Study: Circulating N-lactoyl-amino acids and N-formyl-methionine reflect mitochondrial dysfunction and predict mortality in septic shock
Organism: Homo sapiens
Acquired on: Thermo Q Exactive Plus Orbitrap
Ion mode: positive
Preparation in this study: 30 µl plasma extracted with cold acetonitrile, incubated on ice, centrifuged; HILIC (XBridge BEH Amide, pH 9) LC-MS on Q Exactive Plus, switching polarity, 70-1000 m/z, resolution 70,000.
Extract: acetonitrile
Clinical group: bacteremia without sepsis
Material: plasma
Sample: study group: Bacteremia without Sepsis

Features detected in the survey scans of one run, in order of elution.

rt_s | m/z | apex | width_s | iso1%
338 | 376.787 | 5.8e5 | 6 | -
338 | 316.785 | 3.9e5 | 6 | -
338 | 178.951 | 3.4e5 | 5 | -
338 | 210.122 | 3.0e5 | 5 | -
338 | 414.743 | 2.7e5 | 5 | -
338 | 476.743 | 2.6e5 | 6 | -
338 | 234.840 | 2.5e5 | 9 | -
338 | 118.061 | 2.4e5 | 6 | -
338 | 370.753 | 2.3e5 | 5 | -
338 | 278.829 | 1.9e5 | 10 | -
338 | 576.699 | 1.9e5 | 5 | -
338 | 638.699 | 1.7e5 | 5 | -
338 | 378.785 | 1.4e5 | 10 | -
338 | 452.698 | 1.2e5 | 5 | -
338 | 288.074 | 1.2e5 | 5 | -
338 | 338.832 | 9.3e4 | 5 | -
338 | 372.751 | 8.9e4 | 5 | -
339 | 233.933 | 3.8e5 | 5 | -
339 | 246.237 | 2.9e5 | 5 | -
339 | 197.975 | 2.8e5 | 5 | -
339 | 361.173 | 2.3e5 | 5 | -
339 | 175.108 | 1.9e5 | 5 | -
339 | 116.107 | 1.2e5 | 6 | -
339 | 478.742 | 8.5e4 | 5 | -
339 | 124.039 | 8.0e4 | 6 | -
340 | 163.110 | 7.6e5 | 5 | -
340 | 102.091 | 5.1e5 | 8 | -
340 | 111.148 | 4.2e5 | 6 | -
340 | 229.154 | 2.1e5 | 5 | -
340 | 124.087 | 1.4e5 | 8 | -
340 | 100.112 | 1.2e5 | 7 | -
340 | 125.071 | 5.7e4 | 6 | -
342 | 83.060 | 5.1e5 | 5 | -
342 | 132.102 | 5.1e5 | 6 | -
342 | 144.102 | 2.0e5 | 6 | -
342 | 97.040 | 7.4e4 | 5 | -
343 | 122.964 | 7.8e5 | 5 | -
343 | 274.910 | 6.8e5 | 4 | -
343 | 98.058 | 4.6e5 | 7 | -
343 | 166.047 | 3.7e5 | 7 | -
343 | 192.074 | 2.4e5 | 22 | -
344 | 204.967 | 8.8e5 | 5 | -
344 | 357.157 | 6.9e5 | 3 | -
344 | 636.945 | 6.6e5 | 5 | -
344 | 134.019 | 6.3e5 | 9 | -
344 | 439.159 | 5.8e5 | 6 | -
344 | 337.035 | 4.7e5 | 6 | -
344 | 546.955 | 4.1e5 | 13 | -
344 | 282.071 | 4.1e5 | 5 | -
344 | 800.950 | 4.0e5 | 7 | -
344 | 430.103 | 2.9e5 | 5 | -
345 | 575.977 | 6.3e5 | 8 | -
345 | 241.998 | 6.0e5 | 6 | -
345 | 776.989 | 5.0e5 | 7 | -
345 | 534.974 | 4.7e5 | 7 | -
345 | 389.973 | 4.1e5 | 7 | -
345 | 780.983 | 4.1e5 | 8 | -
345 | 410.038 | 4.1e5 | 6 | -
345 | 301.990 | 3.6e5 | 5 | -
345 | 628.958 | 3.6e5 | 13 | -
345 | 492.041 | 3.5e5 | 5 | -
345 | 710.960 | 3.3e5 | 9 | -
345 | 574.044 | 2.7e5 | 6 | -
345 | 681.940 | 2.6e5 | 5 | -
345 | 299.983 | 2.3e5 | 5 | -
345 | 251.952 | 2.1e5 | 8 | -
345 | 149.018 | 1.6e5 | 8 | -
346 | 612.020 | 8.9e5 | 6 | -
346 | 500.991 | 8.7e5 | 17 | -
346 | 391.980 | 8.7e5 | 6 | -
346 | 555.986 | 8.3e5 | 6 | -
346 | 307.971 | 7.8e5 | 7 | -
346 | 576.498 | 7.8e5 | 5 | -
346 | 473.983 | 7.5e5 | 5 | -
346 | 694.987 | 6.5e5 | 9 | -
346 | 202.006 | 6.1e5 | 7 | -
346 | 301.035 | 6.0e5 | 8 | -
346 | 617.500 | 5.5e5 | 5 | -
346 | 637.988 | 5.4e5 | 6 | -
346 | 128.948 | 5.4e5 | 9 | -
346 | 719.989 | 5.3e5 | 5 | -
346 | 78.046 | 5.2e5 | 7 | -
346 | 694.024 | 4.7e5 | 6 | -
346 | 553.979 | 4.5e5 | 6 | -
346 | 635.982 | 4.3e5 | 5 | -
346 | 471.976 | 4.1e5 | 3 | -
346 | 776.026 | 4.0e5 | 3 | -
346 | 699.504 | 3.9e5 | 6 | -
346 | 657.979 | 3.7e5 | 6 | -
346 | 156.042 | 3.7e5 | 17 | -
346 | 860.036 | 3.7e5 | 5 | -
346 | 587.957 | 3.4e5 | 6 | -
346 | 711.483 | 3.2e5 | 7 | -
346 | 587.475 | 3.2e5 | 6 | -
346 | 560.982 | 2.9e5 | 9 | -
346 | 739.982 | 2.9e5 | 10 | -
346 | 858.993 | 2.8e5 | 7 | -
346 | 588.479 | 2.8e5 | 6 | -
346 | 76.039 | 1.7e5 | 6 | -
346 | 169.980 | 1.6e5 | 7 | -
347 | 826.481 | 7.8e5 | 11 | -
347 | 937.003 | 6.7e5 | 11 | -
347 | 535.497 | 5.6e5 | 6 | -
347 | 720.516 | 5.3e5 | 7 | -
347 | 84.556 | 5.0e5 | 11 | -
347 | 658.501 | 4.9e5 | 5 | -
347 | 616.977 | 4.2e5 | 8 | -
347 | 751.962 | 4.0e5 | 7 | -
347 | 744.978 | 3.7e5 | 22 | -
347 | 298.025 | 3.0e5 | 9 | -
347 | 87.218 | 3.0e5 | 13 | -
347 | 547.477 | 2.4e5 | 6 | -
347 | 108.249 | 2.0e5 | 31 | -
347 | 722.941 | 1.8e5 | 13 | -
347 | 128.905 | 1.3e5 | 7 | -
348 | 638.011 | 6.4e5 | 13 | -
348 | 761.517 | 6.1e5 | 10 | -
348 | 949.484 | 3.7e5 | 10 | -
348 | 961.466 | 3.2e5 | 18 | -
348 | 641.461 | 2.5e5 | 5 | -
348 | 815.000 | 2.4e5 | 16 | -
348 | 96.329 | 1.9e5 | 13 | -
348 | 135.003 | 1.9e5 | 14 | -
350 | 773.499 | 7.0e5 | 17 | 79
350 | 960.964 | 6.4e5 | 20 | 23
350 | 867.482 | 6.3e5 | 11 | -
350 | 105.027 | 5.4e5 | 10 | -
350 | 989.984 | 3.6e5 | 11 | -
350 | 244.954 | 3.5e5 | 28 | -
350 | 884.522 | 2.8e5 | 9 | -
350 | 187.080 | 2.6e5 | 24 | -
350 | 879.964 | 2.0e5 | 9 | -
350 | 501.995 | 1.7e5 | 7 | -
351 | 568.992 | 8.1e5 | 15 | -
351 | 907.982 | 8.1e5 | 18 | 74
351 | 802.020 | 7.1e5 | 10 | 53
351 | 105.029 | 5.8e5 | 15 | -
351 | 650.995 | 5.2e5 | 16 | -
351 | 704.980 | 4.8e5 | 10 | -
351 | 896.502 | 4.4e5 | 8 | -
351 | 78.107 | 4.3e5 | 13 | -
351 | 664.997 | 4.2e5 | 20 | -
351 | 747.000 | 4.1e5 | 17 | -
351 | 843.521 | 3.7e5 | 10 | -
351 | 679.515 | 3.4e5 | 16 | -
351 | 350.973 | 3.4e5 | 9 | -
351 | 432.965 | 2.9e5 | 16 | -
351 | 253.974 | 2.7e5 | 15 | -
351 | 524.952 | 2.7e5 | 15 | -
351 | 810.916 | 2.7e5 | 11 | -
352 | 949.986 | 6.8e5 | 16 | -
352 | 365.105 | 5.5e5 | 5 | -
352 | 937.502 | 3.0e5 | 16 | -
352 | 978.506 | 2.6e5 | 7 | -
352 | 87.749 | 2.2e5 | 18 | -
352 | 391.997 | 1.9e5 | 8 | -
352 | 72.220 | 1.7e5 | 8 | -
353 | 251.137 | 6.4e5 | 6 | -
353 | 593.973 | 4.6e5 | 5 | -
353 | 371.020 | 4.3e5 | 7 | -
353 | 775.018 | 4.1e5 | 5 | -
353 | 745.997 | 3.2e5 | 6 | -
353 | 333.140 | 3.2e5 | 7 | -
353 | 920.965 | 3.2e5 | 11 | -
353 | 354.009 | 2.7e5 | 17 | -
353 | 868.989 | 2.7e5 | 18 | -
353 | 529.511 | 2.4e5 | 6 | -
353 | 770.960 | 2.4e5 | 10 | -
354 | 611.013 | 8.4e5 | 7 | 41
354 | 441.094 | 8.0e5 | 6 | -
354 | 693.016 | 7.9e5 | 5 | -
354 | 847.064 | 7.1e5 | 6 | -
354 | 581.992 | 6.5e5 | 7 | -
354 | 523.096 | 6.2e5 | 6 | -
354 | 582.994 | 6.0e5 | 18 | -
354 | 789.021 | 5.9e5 | 6 | -
354 | 540.991 | 5.5e5 | 6 | 57
354 | 622.996 | 5.3e5 | 6 | -
354 | 207.014 | 5.2e5 | 9 | -
354 | 433.029 | 5.1e5 | 33 | -
354 | 871.026 | 4.5e5 | 6 | -
354 | 253.015 | 4.4e5 | 6 | -
354 | 499.989 | 4.3e5 | 6 | -
354 | 929.067 | 4.3e5 | 6 | -
354 | 104.957 | 4.1e5 | 33 | -
354 | 511.970 | 3.7e5 | 6 | -
354 | 734.018 | 3.6e5 | 5 | -
354 | 105.001 | 3.4e5 | 24 | -
354 | 603.034 | 3.2e5 | 7 | -
354 | 634.975 | 3.0e5 | 6 | -
354 | 606.955 | 2.7e5 | 33 | -
354 | 839.981 | 2.5e5 | 6 | -
354 | 101.071 | 2.2e5 | 6 | -
354 | 165.063 | 2.2e5 | 14 | -
354 | 824.970 | 1.9e5 | 15 | -
354 | 123.003 | 1.6e5 | 6 | -
355 | 104.998 | 7.7e5 | 26 | -
355 | 652.014 | 6.8e5 | 7 | -
355 | 459.031 | 5.0e5 | 5 | -
355 | 552.971 | 4.3e5 | 6 | -
